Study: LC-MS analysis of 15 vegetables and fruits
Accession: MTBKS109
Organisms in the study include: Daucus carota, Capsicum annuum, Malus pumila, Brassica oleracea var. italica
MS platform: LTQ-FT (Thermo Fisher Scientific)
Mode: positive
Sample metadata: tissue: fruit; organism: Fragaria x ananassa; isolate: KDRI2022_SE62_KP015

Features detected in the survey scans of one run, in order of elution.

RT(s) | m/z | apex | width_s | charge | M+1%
3921 | 670.712 | 1.3e4 | 79 | - | -
3921 | 408.277 | 7.2e3 | 54 | - | -
3921 | 750.984 | 6.7e3 | 46 | - | -
3923 | 517.300 | 5.8e4 | 21 | 1 | 23
3923 | 1055.575 | 5.1e4 | 18 | 1 | 61
3923 | 544.261 | 3.5e4 | 18 | 2 | 73
3923 | 385.258 | 3.4e4 | 18 | - | -
3923 | 337.236 | 3.4e4 | 22 | 1 | 28
3923 | 536.273 | 3.3e4 | 18 | 2 | 75
3923 | 802.406 | 3.1e4 | 14 | 2 | 83
3923 | 298.640 | 2.9e4 | 22 | 2 | 34
3923 | 1053.069 | 2.7e4 | 10 | - | -
3923 | 295.102 | 2.6e4 | 18 | - | -
3923 | 794.420 | 2.5e4 | 14 | - | -
3923 | 607.204 | 2.2e4 | 18 | - | -
3923 | 499.290 | 2.1e4 | 22 | - | -
3923 | 205.195 | 2.1e4 | 18 | - | -
3923 | 408.058 | 1.7e4 | 22 | - | -
3923 | 589.198 | 1.4e4 | 10 | - | -
3923 | 367.247 | 1.3e4 | 11 | - | -
3923 | 570.213 | 1.3e4 | 22 | - | -
3923 | 587.352 | 1.3e4 | 14 | - | -
3923 | 959.683 | 1.2e4 | 39 | - | -
3923 | 1123.497 | 8.7e3 | 14 | - | -
3926 | 614.740 | 2.4e4 | 29 | - | -
3926 | 750.205 | 2.2e4 | 14 | - | -
3926 | 674.482 | 1.9e4 | 81 | - | -
3926 | 373.240 | 9.5e3 | 86 | - | -
3928 | 747.863 | 8.3e3 | 29 | - | -
3928 | 344.269 | 6.6e3 | 54 | - | -
3928 | 378.247 | 6.5e3 | 36 | - | -
3928 | 291.107 | 5.8e3 | 90 | - | -
3932 | 841.132 | 9.9e3 | 92 | - | -
3947 | 343.295 | 1.5e4 | 15 | - | -
3952 | 505.351 | 5.6e4 | 21 | 1 | 34
3952 | 614.279 | 1.5e4 | 28 | - | -
3952 | 962.241 | 1.4e4 | 99 | - | -
3952 | 470.336 | 8.0e3 | 28 | - | -
3952 | 676.600 | 7.2e3 | 85 | - | -
3955 | 487.341 | 1.7e4 | 39 | - | -
